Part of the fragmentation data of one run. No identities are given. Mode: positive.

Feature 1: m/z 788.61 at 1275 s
167.9794;81,184.0730;999,185.0764;46
185.9898;34,311.2935;11,327.2263;44
427.2227;14,441.2367;89,442.2406;21
455.2525;19,463.2187;30,492.2448;10
506.2609;81,507.2651;21,520.2763;17
745.4750;35,746.4801;19

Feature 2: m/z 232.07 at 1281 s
82.0655;16,83.0608;24,107.0604;22
124.0869;70,125.0705;16,129.0545;24
148.0866;73,149.0703;27,149.0818;14
150.0659;36,189.1136;35,190.0950;29
230.1395;999,232.0683;42

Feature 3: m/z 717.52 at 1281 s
149.1321;42,151.1478;26,163.1477;21
165.1634;23,177.1641;13,221.2259;12
237.2205;22,239.2363;101,247.2418;43
265.2519;135,266.2546;11,282.2780;23
308.2938;78,313.2728;47,339.2885;54
575.5024;92,576.5054;44,577.5176;999
578.5211;145

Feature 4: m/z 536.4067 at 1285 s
57.0706;13,58.0658;34,59.0611;89
60.0451;24,60.0815;42,67.0550;13
69.0705;18,81.0703;14,83.0860;15
86.0969;128,95.0860;16,97.1016;12
101.0713;264,104.1073;999,105.1105;54
124.9998;76,184.0731;195,258.1096;17
264.2680;24,299.0608;19,362.3772;47
363.3803;26,380.3871;14,381.3895;11

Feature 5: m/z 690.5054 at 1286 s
55.0550;203,57.0706;642,67.0549;470
69.0705;512,71.0862;684,79.0548;95
81.0704;796,82.0737;55,83.0860;589
85.0653;37,85.1017;445,93.0703;160
95.0859;999,96.0893;61,97.1015;422
99.0808;41,107.0857;126,109.1014;468
110.1045;45,111.1169;155,121.1013;326
123.1169;261,135.1167;270,137.1324;134
149.1322;125,153.1269;38,163.1479;66
219.2098;50,237.2211;94,239.2364;78
280.2622;147,282.2782;57,311.2572;49
313.2732;74,549.4856;181,550.4874;76

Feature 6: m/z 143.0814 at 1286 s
58.0660;17,59.0611;161,60.0451;94
62.9297;12,79.0186;15,83.0610;18
84.0449;81,85.0401;362,88.0236;15
97.1016;13,98.0601;15,98.0968;13
99.0556;11,100.0760;186,101.0713;999
102.0670;26,102.0747;46,103.0504;15
121.9662;136,124.0869;14,125.0711;12
141.0716;33,141.1017;13,143.0812;71

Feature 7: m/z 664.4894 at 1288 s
55.0550;88,57.0706;857,58.0739;34
67.0549;290,69.0705;332,71.0862;922
72.0894;35,73.0290;99,81.0704;594
82.0737;45,83.0860;320,85.0654;54
85.1016;603,86.1050;35,95.0859;999
96.0891;60,97.1015;283,99.1171;45
109.1014;446,110.1046;45,111.1170;112
123.1168;236,137.1323;95,211.2052;111
239.2359;51,254.2473;150,282.2779;34
285.2426;46,313.2732;55,383.1395;47
439.2018;133,440.2065;42,495.2643;122
496.2676;63,523.4713;161,524.4758;62

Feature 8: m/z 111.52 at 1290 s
69.0450;15,70.0295;20,78.9994;20
87.0044;409,88.0046;999,89.0023;343
90.0006;45,90.8789;14,92.0400;16
96.0095;35,97.0098;794,98.0075;391
99.0063;21,103.8847;16,106.0150;70
107.0126;23

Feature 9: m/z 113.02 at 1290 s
57.9353;28,59.0612;25,73.0474;185
88.0047;999,89.0023;760,90.0011;156
91.0580;135,97.0098;946,98.0076;747
99.0062;71,100.0057;32,106.0150;68
107.0128;29

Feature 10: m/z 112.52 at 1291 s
73.0476;40,88.0047;999,89.0023;464
90.0012;95,91.0574;22,97.0098;877
98.0075;443,99.0063;44,106.0151;76

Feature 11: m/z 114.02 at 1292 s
57.0607;25,65.0597;27,69.0702;61
70.0209;28,71.0606;29,73.0473;254
74.0611;49,89.0023;957,90.0010;340
91.0008;66,91.0577;140,98.0075;999
99.0063;258,100.0060;73,107.0128;62

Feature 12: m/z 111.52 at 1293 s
78.9992;72,87.0044;271,88.0046;999
88.0283;17,89.0023;471,90.0012;35
96.0097;59,97.0098;865,98.0075;459
99.0063;62,106.0148;111,107.0126;37

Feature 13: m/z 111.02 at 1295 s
87.0043;145,88.0046;999,89.0024;398
96.0098;42,97.0099;895,98.0076;389
106.0150;39,107.0129;19,109.0762;19

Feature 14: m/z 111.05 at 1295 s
57.9355;15,77.9991;12,78.9993;23
87.0044;251,88.0047;999,89.0023;427
96.0097;39,97.0098;868,98.0075;372
99.0064;11,106.0150;72,107.0126;29
109.0761;25

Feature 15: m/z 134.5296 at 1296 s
59.0497;11,59.9309;16,79.9969;39
80.9957;11,88.0220;23,89.0023;999
90.0011;296,91.0009;96,98.0076;998
99.0062;254,100.0062;93,101.0114;107
102.0104;11,107.0127;79,108.0115;29
110.0164;31,112.0180;26,117.9596;236
118.9600;13,118.9677;64,119.9571;57
120.9652;16,121.9569;16

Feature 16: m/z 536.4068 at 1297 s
58.0658;25,59.0611;11,60.0815;41
69.0705;13,83.0859;13,86.0968;117
97.1016;12,101.0713;32,104.1072;999
105.1105;45,124.9998;76,184.0731;187
185.0763;10,258.1096;14,299.0614;18
362.3769;32,363.3795;16,380.3866;11

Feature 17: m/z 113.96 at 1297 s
73.0474;205,74.0607;52,76.0730;37
79.9970;57,89.0023;999,90.0010;100
91.0578;83,98.0076;819,99.0061;306
100.0064;92,108.0120;51

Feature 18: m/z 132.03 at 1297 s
78.9991;38,79.9967;17,87.0045;132
88.0046;999,89.0023;463,90.0010;55
96.0097;22,97.0098;794,98.0075;354
99.0062;38,100.0144;39,101.0115;37
106.0149;51,107.0130;35,109.0191;13
110.0161;11,111.0205;25,113.9638;35
115.9641;240,116.9721;50,117.9595;96
118.9677;18,119.9570;12

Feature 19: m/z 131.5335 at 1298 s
78.9991;41,79.9970;16,87.0045;156
88.0046;999,89.0023;429,96.0096;21
97.0098;844,98.0075;374,100.0143;43
101.0112;32,106.0149;68,107.0128;33
109.0192;13,111.0203;17,112.0183;11
113.9638;41,115.9641;232,116.9722;55
117.9596;82,118.9672;20

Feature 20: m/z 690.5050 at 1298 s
55.0550;191,57.0706;689,67.0549;482
69.0705;590,71.0861;736,79.0546;97
81.0704;863,82.0738;51,83.0860;674
85.1016;483,93.0702;167,95.0859;999
96.0892;85,97.1016;455,107.0858;127
109.1014;513,110.1046;44,111.0806;52
111.1171;174,121.1012;363,123.1168;296
135.1167;293,137.1323;143,149.1322;121
151.1472;54,153.1272;41,163.1476;38
219.2096;42,237.2203;104,239.2365;68
280.2624;162,282.2790;51,311.2557;73
313.2731;84,549.4863;165,550.4914;78

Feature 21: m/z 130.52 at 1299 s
78.9993;39,86.0067;11,87.0044;191
88.0046;999,89.0023;31,96.0098;28
97.0098;824,98.0071;25,100.0145;39
106.0149;67,111.0205;28,113.9637;43
115.9641;211,116.9722;44

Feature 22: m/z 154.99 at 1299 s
70.9918;26,72.9377;116,74.9383;30
79.9969;108,80.9958;36,89.0024;999
90.0011;239,90.9481;23,91.0008;97
92.0059;26,98.0076;793,99.0062;213
100.0061;80,100.0142;31,101.0113;562
102.0109;93,103.0102;24,107.0127;56
108.0114;16,109.1015;18,110.0165;143
111.0158;18,112.0181;171,113.0168;56
113.9638;347,114.0166;20,115.9641;153
117.9596;173,118.9678;46,119.9570;41
131.9741;121,133.9746;43,135.9700;124
137.9676;33,140.9753;110,142.9726;30

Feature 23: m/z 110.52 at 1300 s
57.0656;29,58.9667;26,78.9994;37
87.0044;720,88.0047;999,89.0023;466
96.0096;225,97.0098;869,98.0076;414
106.0150;52,107.0126;53

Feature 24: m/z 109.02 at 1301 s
72.9377;17,77.0362;12,77.9990;43
86.0068;23,87.0045;999,88.0047;75
96.0097;215,97.0098;42

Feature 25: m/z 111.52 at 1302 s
59.0612;15,70.9884;16,77.9993;76
87.0045;879,88.0046;999,89.0024;502
90.0011;69,96.0096;94,97.0098;665
98.0076;299,99.0060;16,106.0146;20
107.0123;34

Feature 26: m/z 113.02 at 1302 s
73.0472;75,88.0047;999,89.0023;780
90.0011;81,97.0098;798,98.0075;698
99.0063;133,107.0131;58

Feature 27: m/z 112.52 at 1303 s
57.9356;30,59.8913;19,73.0474;101
88.0047;999,89.0023;533,90.0011;130
97.0098;837,98.0075;395,99.0060;95
100.0062;39,106.0148;45,107.0130;29

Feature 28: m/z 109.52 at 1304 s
58.0299;10,72.9376;11,77.9991;51
86.0067;60,87.0045;999,88.0047;603
90.9486;14,95.0117;13,96.0096;225
97.0098;550,106.0150;65

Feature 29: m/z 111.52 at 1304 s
87.0044;999,88.0046;876,89.0023;397
90.0011;45,96.0095;229,97.0098;752
98.0076;405,106.0152;103

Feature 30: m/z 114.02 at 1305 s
69.0703;66,71.0297;348,72.9377;78
73.0475;430,74.0610;145,80.0348;107
81.9022;43,87.9660;50,89.0022;999
90.0012;234,91.0009;98,91.0578;341
98.0076;766,99.0063;215,100.0060;52
107.0124;55

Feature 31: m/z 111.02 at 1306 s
67.0550;24,71.0743;19,77.0815;20
77.9991;29,87.0044;999,88.0046;797
89.0023;326,96.0096;223,97.0098;693
98.0075;356,105.8578;22,106.0148;51
109.0764;41

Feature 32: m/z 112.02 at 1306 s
77.9987;47,87.0044;891,88.0046;999
89.0023;566,90.0010;89,96.0095;80
97.0098;843,98.0075;537,99.0064;61
106.0151;42,107.0127;141,110.0713;35

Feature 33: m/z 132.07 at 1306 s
77.9992;18,78.9995;31,79.9969;14
85.0075;20,87.0045;447,88.0046;999
89.0023;463,90.0010;66,96.0097;79
97.0098;873,98.0075;430,99.0062;51
100.0146;33,101.0114;24,106.0149;74
107.0126;29,109.0191;20,111.0205;23
112.0179;14,113.9637;109,115.9642;223
116.9723;50,117.9595;88,118.9673;19

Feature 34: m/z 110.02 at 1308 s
72.9376;12,77.9991;58,78.9993;22
86.0069;23,87.0045;999,88.0046;594
89.0022;14,92.0467;21,96.0096;178
97.0098;622,98.0074;43,106.0148;59

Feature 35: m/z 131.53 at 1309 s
77.9991;29,78.9993;35,79.9971;16
85.0401;18,86.0068;19,87.0044;393
88.0046;999,89.0023;438,96.0097;70
97.0098;903,98.0075;397,100.0147;50
106.0150;74,107.0130;40,111.0204;22
113.9637;104,115.9641;207,116.9721;55
117.9595;79,118.9672;19

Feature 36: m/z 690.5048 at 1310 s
55.0549;191,57.0706;668,67.0549;444
69.0705;586,71.0862;702,79.0548;93
81.0704;784,83.0860;632,84.0894;43
85.0651;42,85.1016;488,93.0703;165
95.0859;999,96.0893;57,97.1015;453
99.0806;42,104.1072;41,107.0857;117
109.1013;426,111.1169;185,121.1012;359
123.1168;261,135.1167;268,137.1323;147
149.1325;114,151.1477;50,163.1476;47
219.2102;59,237.2201;92,239.2364;69
280.2623;143,282.2789;52,311.2575;68
313.2730;80,549.4851;153,550.4894;56

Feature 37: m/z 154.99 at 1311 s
59.0611;26,72.9377;377,79.9971;83
81.0703;17,81.9955;20,89.0023;839
90.0012;230,90.9480;81,91.0011;61
95.0860;24,98.0075;785,98.9846;21
99.0062;222,100.0059;83,101.0113;527
102.0107;85,107.0127;100,108.0112;58
110.0167;142,112.0181;177,112.9669;68
113.0168;48,113.9638;999,114.0907;20
115.9642;164,117.9596;142,118.9676;25
119.9574;51,131.9742;415,133.9745;21
135.9700;90,136.0865;45,137.9676;22
140.9753;96,142.9724;21,153.1019;17

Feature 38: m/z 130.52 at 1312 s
57.0342;12,59.0612;12,77.9991;31
78.9992;43,85.0073;24,85.0402;14
86.0068;34,87.0045;589,88.0046;999
89.0023;40,96.0097;94,97.0099;873
98.0076;32,99.0140;13,100.0147;34
106.0151;66,109.0193;11,111.0204;22
111.9685;10,112.9669;20,113.9638;141
115.9642;198,116.9722;49,126.9719;16

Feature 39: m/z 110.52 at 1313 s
72.9377;11,77.9992;18,78.9990;11
86.0067;41,87.0044;999,88.0046;524
89.0022;219,92.0451;13,96.0095;169
97.0098;478,98.0074;256,106.0151;53
107.0124;16

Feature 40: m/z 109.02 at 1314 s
77.9992;44,86.0068;57,87.0044;999
88.0046;53,96.0096;184,97.0097;55

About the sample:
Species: Nostoc punctiforme
Acquired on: Q Exactive
Preparation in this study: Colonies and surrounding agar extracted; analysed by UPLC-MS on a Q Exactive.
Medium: BG110 agar (no nitrogen)
Extract: colony and surrounding agar
Genotype: pks2 knockout
Strain: ATCC 29133 (PCC 73102)
Data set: Nostoc punctiforme ATCC 29133
Accession: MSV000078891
